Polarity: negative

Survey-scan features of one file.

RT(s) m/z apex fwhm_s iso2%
23 303.084 3.6e5 5 -
24 346.057 6.7e5 5 -
24 174.041 5.6e5 6 -
24 540.056 5.2e5 5 -
24 362.052 2.8e5 5 -
24 347.059 2.7e5 5 -
24 175.045 2.4e5 6 -
24 426.023 2.4e5 6 -
26 306.078 5.6e5 5 -
26 451.092 4.6e5 10 -
26 175.025 3.9e5 7 -
26 146.046 3.3e5 7 -
28 124.007 3.3e5 7 -
28 179.056 3.1e5 10 -
28 171.028 2.7e5 5 -
28 145.062 2.6e5 7 -
28 89.024 2.5e5 7 -
28 239.078 2.4e5 8 -
29 141.017 6.4e5 9 -
29 336.972 5.4e5 5 -
29 434.950 5.2e5 5 -
29 418.975 4.9e5 5 -
29 320.998 4.9e5 5 12
29 352.946 4.3e5 5 -
29 238.994 3.3e5 5 -
29 516.953 3.3e5 5 -
29 450.923 3.0e5 5 -
29 403.001 2.7e5 10 -
29 305.024 2.5e5 5 -
29 223.020 2.5e5 5 -
31 156.991 5.7e5 10 29
33 134.047 2.5e5 12 -
252 239.159 2.8e5 7 8
336 311.169 2.5e5 13 9
344 568.270 5.2e5 12 10
346 619.291 5.4e5 8 12
358 325.185 2.8e5 12 9
363 301.218 2.3e5 7 -
373 571.291 6.0e5 10 12
375 524.280 6.3e5 15 -
375 525.283 3.8e5 13 3
377 253.218 2.3e5 10 -
378 500.280 3.8e5 12 5
378 339.201 2.7e5 12 8
380 597.306 4.0e5 8 9
382 327.235 7.5e5 12 -
382 328.237 5.0e5 8 3
382 283.244 4.4e5 8 -
382 327.263 3.4e5 5 -
382 327.284 3.0e5 7 -
382 327.348 2.7e5 7 -
388 304.239 6.7e5 10 -
388 303.283 4.4e5 10 -
388 303.262 4.3e5 9 -
388 305.241 3.6e5 9 -
388 303.345 3.2e5 9 -
388 259.244 3.1e5 9 -
388 304.265 2.8e5 7 -
388 303.365 2.6e5 10 -
388 304.346 2.4e5 9 -
390 303.406 3.5e5 9 -
392 303.234 7.3e5 15 -
392 279.234 3.0e5 9 -
392 303.386 2.3e5 10 -
400 473.284 6.7e5 10 -
400 474.287 4.5e5 8 3
400 580.364 2.8e5 15 7
400 329.249 2.4e5 8 4
402 554.348 5.6e5 10 10
402 480.311 4.6e5 10 6
405 478.295 4.6e5 15 -
405 452.280 4.6e5 8 5
407 305.249 3.4e5 8 4
409 258.254 6.4e5 12 -
409 259.256 3.6e5 10 -
409 587.408 3.6e5 8 6
409 258.297 3.1e5 7 -
409 258.279 2.3e5 9 -
409 513.371 2.2e5 7 5
410 600.326 6.9e5 10 10
410 255.235 6.2e5 14 -
410 524.301 4.7e5 10 6
410 256.238 4.5e5 12 -
410 599.477 3.7e5 9 2
410 255.278 3.4e5 9 -
410 599.391 3.2e5 7 -
410 255.260 2.8e5 9 -
410 255.300 2.5e5 9 -
410 255.373 2.5e5 7 -
410 699.248 2.3e5 9 14
412 599.325 9.4e5 14 -
412 485.339 5.3e5 10 6
416 490.282 3.6e5 9 3
417 489.279 5.9e5 10 -
419 281.251 6.9e5 14 -
419 282.253 4.6e5 11 -
419 281.296 3.2e5 9 -
419 281.277 2.9e5 9 -
419 281.395 2.4e5 7 -
419 281.356 2.4e5 9 -
419 281.318 2.3e5 9 -
419 281.375 2.2e5 9 -
423 331.265 4.4e5 9 -
423 436.284 2.4e5 7 -
428 462.300 3.6e5 9 8
431 269.249 2.9e5 8 -
440 582.380 4.7e5 8 9
440 508.342 3.3e5 8 5
445 480.312 7.1e5 10 -
445 481.314 4.5e5 8 3
446 288.291 2.9e5 12 -
450 286.285 7.5e5 15 -
450 283.262 5.9e5 10 -
450 287.288 4.9e5 14 -
450 286.331 3.8e5 9 -
450 283.432 3.1e5 10 -
450 286.312 2.7e5 10 -
450 286.431 2.5e5 7 -
450 286.353 2.4e5 9 -
450 286.411 2.2e5 7 -
451 284.270 6.4e5 14 -
451 283.313 4.2e5 12 -
451 283.292 3.9e5 12 -
451 283.372 3.6e5 12 -
451 285.273 3.5e5 10 -
451 283.337 3.0e5 12 -
451 283.392 2.7e5 12 -
451 284.296 2.6e5 10 -
451 283.461 2.6e5 7 -
453 286.392 2.4e5 9 -
457 309.281 3.6e5 9 5
458 464.316 5.1e5 8 -
463 465.308 2.9e5 7 -
468 355.322 3.3e5 10 4
468 300.299 2.9e5 8 3
480 312.824 4.2e5 485 -
483 1049.015 3.4e5 10 -
483 917.543 2.8e5 18 20
485 314.315 2.8e5 8 -
486 311.296 3.6e5 10 6
491 892.587 5.0e5 10 -
491 1062.023 4.0e5 10 -
491 894.599 4.0e5 8 18
494 383.354 4.8e5 10 5
494 850.527 4.2e5 12 18
494 848.512 4.2e5 10 -
494 833.391 3.3e5 10 -
496 623.197 5.2e5 12 10
498 1229.591 9.7e5 12 46
498 1208.585 9.7e5 10 -
498 1231.092 6.4e5 12 6
498 819.388 4.8e5 10 -
498 805.384 4.7e5 8 -
499 581.186 4.8e5 28 8
499 901.548 2.4e5 10 19
499 899.533 2.3e5 12 -
501 474.364 3.9e5 7 11
501 1105.043 2.5e5 8 -
506 1063.041 1.4e6 17 44
506 1084.037 6.4e5 20 -
506 1063.119 4.3e5 12 -
506 1063.515 3.9e5 8 -
506 708.352 3.4e5 13 -
506 1063.312 3.2e5 7 -
506 1064.277 2.6e5 10 -
506 1063.165 2.6e5 12 -
506 1064.735 2.3e5 8 -
508 1064.543 1.2e6 15 5
508 865.508 9.4e5 13 -
508 866.512 8.7e5 13 23
508 290.089 4.7e5 70 -
508 865.551 4.5e5 8 -
508 1063.276 3.6e5 12 -
508 865.693 3.0e5 8 5
508 865.587 2.5e5 8 13
509 1063.241 3.4e5 13 -
509 1063.778 3.1e5 12 -
511 841.507 6.1e5 10 -
513 817.507 4.5e5 10 -
514 904.622 2.2e5 8 -
514 902.608 2.2e5 8 -
516 879.507 8.7e5 10 -
516 906.639 5.1e5 8 26
516 623.197 4.5e5 12 8
516 878.584 3.4e5 5 -
516 878.689 3.2e5 5 -
516 791.471 2.3e5 8 -
519 1243.603 6.0e5 10 -
519 1222.597 4.7e5 8 -
519 854.502 3.8e5 8 -
519 938.490 3.2e5 12 -
521 855.507 4.1e5 13 -
521 794.513 3.6e5 8 -
523 917.676 3.6e5 15 -
524 917.490 1.4e6 15 -
524 917.566 4.2e5 13 -
524 1224.317 3.6e5 10 4
524 1223.982 3.4e5 10 6
524 917.710 3.4e5 10 -
524 1224.650 2.8e5 8 -
